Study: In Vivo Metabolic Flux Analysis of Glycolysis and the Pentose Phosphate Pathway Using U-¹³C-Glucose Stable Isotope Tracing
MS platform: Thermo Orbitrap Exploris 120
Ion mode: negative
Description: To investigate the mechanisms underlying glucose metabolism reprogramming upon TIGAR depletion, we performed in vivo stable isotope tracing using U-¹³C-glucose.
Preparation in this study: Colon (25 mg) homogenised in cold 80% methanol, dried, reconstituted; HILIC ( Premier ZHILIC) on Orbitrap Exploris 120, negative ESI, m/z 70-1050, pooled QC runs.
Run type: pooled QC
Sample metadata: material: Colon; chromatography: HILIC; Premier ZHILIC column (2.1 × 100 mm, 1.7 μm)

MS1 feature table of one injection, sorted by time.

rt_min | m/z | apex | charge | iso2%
5.21 | 700.2062 | 6.7e4 | - | -
5.21 | 999.0647 | 6.4e4 | - | -
5.21 | 475.0666 | 5.7e4 | - | -
5.21 | 1015.0382 | 5.6e4 | - | -
5.21 | 993.0514 | 5.4e4 | - | -
5.21 | 1021.3107 | 5.3e4 | - | -
5.21 | 432.9297 | 4.8e4 | - | -
5.21 | 954.0813 | 4.2e4 | - | -
5.21 | 477.0818 | 4.2e4 | - | -
5.21 | 415.0446 | 4.1e4 | - | -
5.21 | 428.9914 | 4.1e4 | - | -
5.21 | 1031.0110 | 3.2e4 | - | -
5.21 | 472.0542 | 2.9e4 | - | -
5.21 | 1030.0650 | 2.1e4 | - | -
5.22 | 466.0130 | 2.5e5 | 1 | -
5.22 | 746.0664 | 1.2e5 | 1 | -
5.22 | 618.0766 | 1.2e5 | 1 | -
5.22 | 617.0140 | 1.0e5 | 1 | 38
5.22 | 599.0476 | 9.4e4 | - | -
5.22 | 914.1012 | 9.0e4 | - | -
5.22 | 577.0594 | 8.3e4 | - | -
5.22 | 595.0323 | 7.1e4 | - | -
5.22 | 874.0319 | 5.7e4 | - | -
5.22 | 632.9873 | 4.7e4 | - | -
5.22 | 481.9875 | 4.1e4 | - | -
5.22 | 818.2321 | 3.1e4 | - | -
5.22 | 405.0703 | 2.6e4 | - | -
5.23 | 406.0015 | 1.7e5 | - | -
5.23 | 621.0330 | 1.5e5 | - | -
5.23 | 624.0848 | 9.2e4 | - | -
5.23 | 605.0589 | 9.1e4 | - | -
5.23 | 640.0593 | 6.5e4 | 1 | -
5.23 | 637.0059 | 6.3e4 | - | -
5.23 | 638.9976 | 5.1e4 | - | -
5.23 | 809.3419 | 5.0e4 | 1 | -
5.23 | 698.2727 | 4.5e4 | - | -
5.23 | 635.0469 | 4.5e4 | - | -
5.23 | 643.0151 | 4.2e4 | - | -
5.23 | 851.0585 | 4.0e4 | - | -
5.23 | 654.9707 | 3.6e4 | - | -
